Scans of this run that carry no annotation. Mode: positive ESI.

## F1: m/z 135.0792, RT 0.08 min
93.0447|72
94.0525|68
107.0858|35
129.0559|9
135.0795|100

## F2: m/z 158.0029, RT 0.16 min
55.9349|2
78.9972|6
97.0076|33
106.9920|39
125.0025|100
128.9507|3
158.0030|2

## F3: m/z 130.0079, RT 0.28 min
56.9653|2
60.9581|4
78.9972|9
84.9598|8
87.0042|22
88.9527|56
96.0094|2
97.0077|100
102.0220|2
106.9632|16
107.0007|2
113.9637|6
120.0237|26
124.9738|9
130.0078|4

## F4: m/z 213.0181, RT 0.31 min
55.9347|7
82.0267|14
83.0220|23
84.9598|52
88.0758|24
88.9524|6
102.9704|6
128.9506|6
143.9971|27
146.9613|11
168.9741|24
174.9849|40
176.9806|12
177.9518|5
184.9695|45
189.0006|100
190.0009|11
190.9956|27
194.9535|12
198.0018|14
199.9963|16
200.9458|10

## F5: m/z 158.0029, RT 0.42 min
78.9972|6
97.0076|35
106.9920|38
125.0026|100

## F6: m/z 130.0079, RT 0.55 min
60.9581|5
78.9972|10
84.9598|5
87.0041|27
88.9526|55
96.0093|4
97.0077|100
102.0220|2
106.9632|15
113.9637|8
120.0237|27
124.9737|7
125.9611|2
130.0079|3

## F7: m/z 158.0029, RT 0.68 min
78.9972|6
97.0076|35
106.9919|38
125.0025|100
158.0029|2

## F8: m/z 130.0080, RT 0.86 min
56.9653|2
60.9581|4
78.9972|10
84.9598|6
87.0041|23
88.9527|59
95.0311|2
96.0093|3
97.0077|100
102.0219|3
102.9702|2
106.9632|16
107.0008|2
113.9637|7
120.0237|28
124.9738|9
125.9610|3
130.0079|3

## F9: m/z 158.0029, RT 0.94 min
78.9972|5
97.0076|35
106.9920|37
125.0026|100
158.0030|2

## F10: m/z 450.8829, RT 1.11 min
65.0863|5
81.0763|6
88.0951|5
153.0130|5
227.8226|6
234.0118|6
238.1917|6
268.8279|5
354.8705|11
372.8811|9
404.8523|7
414.8645|100
415.8638|10
432.8713|23

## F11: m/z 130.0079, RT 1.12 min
60.9581|4
78.9972|11
84.9598|8
87.0041|19
88.9527|60
95.0311|2
96.0094|3
97.0077|100
102.0221|3
106.9632|14
107.0008|3
113.9638|7
120.0237|25
124.9738|8
125.9609|3
130.0077|3

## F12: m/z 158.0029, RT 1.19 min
55.9349|2
78.9972|6
97.0076|35
106.9920|39
125.0025|100
158.0029|2

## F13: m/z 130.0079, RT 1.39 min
60.9581|4
78.9973|9
84.9598|7
87.0041|17
88.9526|58
96.0093|3
97.0076|100
102.0218|3
106.9632|15
107.0009|2
113.9637|6
120.0237|25
124.9737|8
125.9610|2
130.0078|2

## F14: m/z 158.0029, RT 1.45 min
78.9971|6
97.0076|35
106.9919|40
125.0025|100
128.9506|2
158.0029|2

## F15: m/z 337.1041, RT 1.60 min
232.9283|3
258.9366|3
272.8867|3
286.9322|17
290.8963|95
291.8974|15
294.9171|10
295.9182|16
296.9159|22
300.8853|3
308.9074|100
309.9109|16
313.9301|3
314.8809|25
314.9267|43
318.9056|18
319.8947|5
326.9181|3
329.8928|3
332.8875|11
332.9363|3
337.1046|72

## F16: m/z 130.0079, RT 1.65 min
60.9581|3
78.9972|11
84.9598|6
87.0041|17
88.9527|53
96.0093|2
97.0077|100
102.0220|2
106.9632|14
113.9637|5
120.0237|28
124.9738|6
125.9610|2
130.0080|4

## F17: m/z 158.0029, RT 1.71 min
78.9972|7
97.0076|34
106.9920|40
125.0026|100
158.0030|2

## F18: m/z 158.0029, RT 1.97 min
78.9972|6
97.0077|35
106.9920|39
125.0026|100
158.0029|2

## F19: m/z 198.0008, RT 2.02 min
84.9599|8
91.0542|2
97.0077|4
106.9920|14
125.0026|35
156.9745|7
158.0030|21
174.9850|100
175.9555|11
176.0134|13
179.9903|5
184.9607|7
198.0010|43

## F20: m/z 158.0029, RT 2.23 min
55.9349|3
56.9653|8
74.9312|5
76.9282|4
78.9973|5
84.9598|7
90.9767|17
97.0077|33
97.9915|3
102.0912|3
102.9703|2
106.9920|38
115.9640|3
116.0018|2
117.9603|2
125.0026|100
128.0192|6
128.9505|4
135.9453|2
146.9615|4
148.0182|3

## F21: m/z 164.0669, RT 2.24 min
56.9653|4
72.9374|5
82.0140|10
84.9598|14
100.0244|100
101.0252|9
102.9701|2
105.0336|6
113.9638|11
118.0350|41
119.0364|2
123.0405|7
131.9742|8
139.9823|4
140.0295|2
141.0508|2

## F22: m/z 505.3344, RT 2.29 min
58.9611|6
64.9779|5
174.1280|68
175.1311|24
334.3719|5
488.0131|6
505.3338|100

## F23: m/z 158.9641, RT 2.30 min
55.9349|14
57.0705|4
76.9283|13
84.9600|32
90.9477|7
90.9767|100
95.0313|11
97.0077|20
102.0913|18
102.9704|9
106.9921|21
113.9638|21
117.9598|11
125.0025|53
125.9613|7
128.0194|29
128.9510|14
131.9743|19
135.9451|6
135.9699|7
146.9615|13
153.9560|7

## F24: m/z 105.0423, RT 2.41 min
56.9654|3
58.0656|11
60.9581|100
62.9295|9
64.0162|66
64.9276|19
64.9551|5
81.0145|58
83.0132|5
84.9599|3
90.0196|32
92.0183|3
95.0492|3
99.0247|3
105.0447|12

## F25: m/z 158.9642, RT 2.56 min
57.0704|2
64.9778|3
90.9767|100
102.0914|14

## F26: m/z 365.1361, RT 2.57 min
90.9768|1
243.0993|3
273.1040|1
278.9037|1
300.8531|1
300.8846|15
301.8841|3
365.1362|100

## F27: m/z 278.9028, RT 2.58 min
57.0704|20
69.0505|3
71.9324|4
90.9765|15
149.0235|99
155.0288|4
278.9029|100

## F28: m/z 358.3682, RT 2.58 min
62.9821|2
69.0701|2
86.8890|2
88.0757|3
102.0919|3
106.0857|3
171.1397|2
277.2889|2
317.2075|5
321.8583|3
322.8544|7
339.8663|3
358.3684|100

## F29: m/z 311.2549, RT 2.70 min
90.9766|31
99.0911|3
107.9668|36
114.1555|3
158.9643|15
226.1743|3
281.8316|4
311.2548|100

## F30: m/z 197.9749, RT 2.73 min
62.9822|100
80.9479|3
90.9767|4
129.9876|89

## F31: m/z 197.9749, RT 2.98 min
62.9822|100
85.9982|3
90.9768|12
129.9876|99

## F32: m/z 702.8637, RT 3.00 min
59.0497|5
90.9767|41
98.0778|3
113.1058|3
158.9639|57
226.9517|100
237.1515|4
269.1815|4
362.9267|16
549.4030|4

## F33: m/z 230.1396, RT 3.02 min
65.8835|3
148.0867|19
165.9631|6
187.8752|3
204.7887|4
211.1265|6
230.1402|100

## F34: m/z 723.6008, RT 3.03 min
59.0496|29
69.0141|3
73.0651|14
117.0911|6
723.6000|100

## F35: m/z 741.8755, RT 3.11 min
62.9824|8
90.0384|7
90.9767|59
107.0192|7
129.9876|63
158.9643|58
189.8800|7
226.9514|62
265.9622|100
266.1028|7
269.2828|8
320.2134|8
603.4326|8
658.6176|10
690.2258|8

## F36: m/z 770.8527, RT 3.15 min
59.0496|6
61.0327|3
90.9767|39
158.9645|63
226.9516|100
362.9277|15
717.2396|3

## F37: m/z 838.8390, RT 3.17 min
90.9767|43
106.1388|6
158.9641|70
226.1232|7
226.9518|100
362.9268|9
430.9171|7
530.7562|6
540.8389|7

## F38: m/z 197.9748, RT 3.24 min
62.9822|100
85.9977|3
90.9768|8
129.9876|85

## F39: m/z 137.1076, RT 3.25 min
56.0501|2
109.0760|3
137.1075|100

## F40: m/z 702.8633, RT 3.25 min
59.0496|6
90.9767|53
158.9641|55
226.9517|100
294.9387|5
362.9265|11
430.9131|2

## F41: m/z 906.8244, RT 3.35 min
56.9173|5
77.0801|6
90.9767|36
158.9642|56
178.8990|5
226.9515|100
342.0242|6
362.9276|31
405.4777|7
430.9101|10
447.0944|6

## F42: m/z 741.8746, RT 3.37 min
62.9822|4
90.9767|53
94.8610|3
129.9875|79
158.9637|41
197.9754|23
226.9512|79
265.9621|100
348.9553|4
356.7693|4
362.9283|7
401.9399|5
535.3648|5

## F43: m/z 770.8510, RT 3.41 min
59.0497|7
90.9766|42
158.9642|53
226.9516|100
227.9550|2
362.9265|15
430.9131|8
654.4387|2
737.5390|2

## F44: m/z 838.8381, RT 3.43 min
59.0497|9
59.9049|2
76.8976|2
90.9767|29
158.9643|41
226.9518|100
244.1798|3
294.9379|4
350.7881|2
362.9270|18
390.7058|2
430.9148|11
570.2568|3

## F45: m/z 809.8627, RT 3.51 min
59.0497|4
61.9971|4
66.0540|4
90.9767|46
122.8295|4
129.9113|5
129.9877|67
142.9407|4
158.9642|52
174.8250|5
197.9740|7
219.0241|4
226.9519|87
265.9622|100
362.9269|11
401.9364|5
653.0434|5
744.0134|6
797.1754|6

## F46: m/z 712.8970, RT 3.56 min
59.0496|7
90.9769|32
129.9878|100
158.9648|12
197.9765|23
226.9517|14
236.9873|9
265.9633|79
304.9726|15
649.6263|9

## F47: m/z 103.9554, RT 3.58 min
59.0608|3
62.9295|100
64.0162|36
73.0743|3

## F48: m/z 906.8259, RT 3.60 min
59.0497|3
90.9768|37
158.9641|50
226.9520|100
362.9260|21
430.9154|6
440.1143|4

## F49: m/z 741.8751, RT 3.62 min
62.9823|5
90.9767|43
129.9878|73
146.0165|3
154.0955|2
158.9643|35
197.9746|20
220.8772|3
226.9518|65
265.9623|100
294.9401|4
362.9255|6
401.9379|15

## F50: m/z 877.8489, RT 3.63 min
52.9114|5
59.0499|7
90.9770|45
108.0005|6
129.9879|64
137.1255|7
143.1210|6
158.9648|47
167.8830|6
197.9752|12
226.9522|90
265.9621|100
362.9259|7
603.8390|7

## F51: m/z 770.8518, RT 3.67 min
59.0497|2
90.9767|43
158.9642|58
226.9518|100
294.9391|3
362.9274|17
430.9133|9

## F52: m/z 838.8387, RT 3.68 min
59.0498|8
90.9767|41
158.9644|51
226.9517|100
294.9384|3
362.9265|12
430.9142|10

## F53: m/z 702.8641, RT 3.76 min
90.9767|46
158.9644|59
226.9519|100
294.9386|4
362.9266|17
430.9155|4

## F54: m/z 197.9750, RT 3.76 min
62.9822|93
90.9767|6
129.9877|100
158.1546|2

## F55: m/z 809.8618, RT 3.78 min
59.0497|7
59.9022|4
62.9822|5
90.9767|52
92.9458|5
126.0842|5
129.9878|95
158.9641|70
197.9756|23
198.9576|7
226.9517|100
265.9626|99
401.9351|6

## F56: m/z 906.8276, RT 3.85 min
64.0462|3
90.9768|33
135.1111|3
158.9644|59
177.0390|3
203.9627|3
226.9519|100
294.9417|3
362.9283|12
430.9127|13
732.2064|3

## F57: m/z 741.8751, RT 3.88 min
59.0495|3
62.9822|6
90.9767|58
129.9877|71
158.9644|41
188.8783|4
197.9755|27
209.9747|3
226.9519|82
238.8911|3
265.9625|100
299.7522|3
341.3770|3
362.9259|13
401.9378|14
437.2522|4
527.9373|3
718.0611|4

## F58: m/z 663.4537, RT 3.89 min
52.0449|5
57.0705|23
75.8738|4
77.0150|5
79.9320|5
90.9769|5
91.9249|5
129.9877|7
327.0767|13
383.1416|46
439.2040|63
495.2653|100
551.3275|55
607.3918|35

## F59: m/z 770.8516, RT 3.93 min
90.9767|47
158.9643|53
226.9519|100
294.9395|3
362.9261|14
430.9142|6

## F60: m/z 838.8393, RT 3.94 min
59.0497|14
90.9768|47
158.9643|49
171.9575|2
226.9519|100
362.9265|17
430.9145|12

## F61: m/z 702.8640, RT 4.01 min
90.9767|47
158.9643|56
226.9518|100
294.9386|6
362.9267|18

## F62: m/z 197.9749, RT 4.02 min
62.9822|100
90.9766|10
129.9877|96

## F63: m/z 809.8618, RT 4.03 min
59.0496|7
62.9823|5
90.9768|48
103.9936|4
129.9877|64
158.9643|45
197.9750|17
226.9521|84
265.9626|100
313.8057|5
362.9256|6
401.9379|7

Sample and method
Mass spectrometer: Q Exactive
Study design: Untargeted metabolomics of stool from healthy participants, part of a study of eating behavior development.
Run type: blank
Method: C18 RP-UHPLC, Q Exactive, positive mode
Project: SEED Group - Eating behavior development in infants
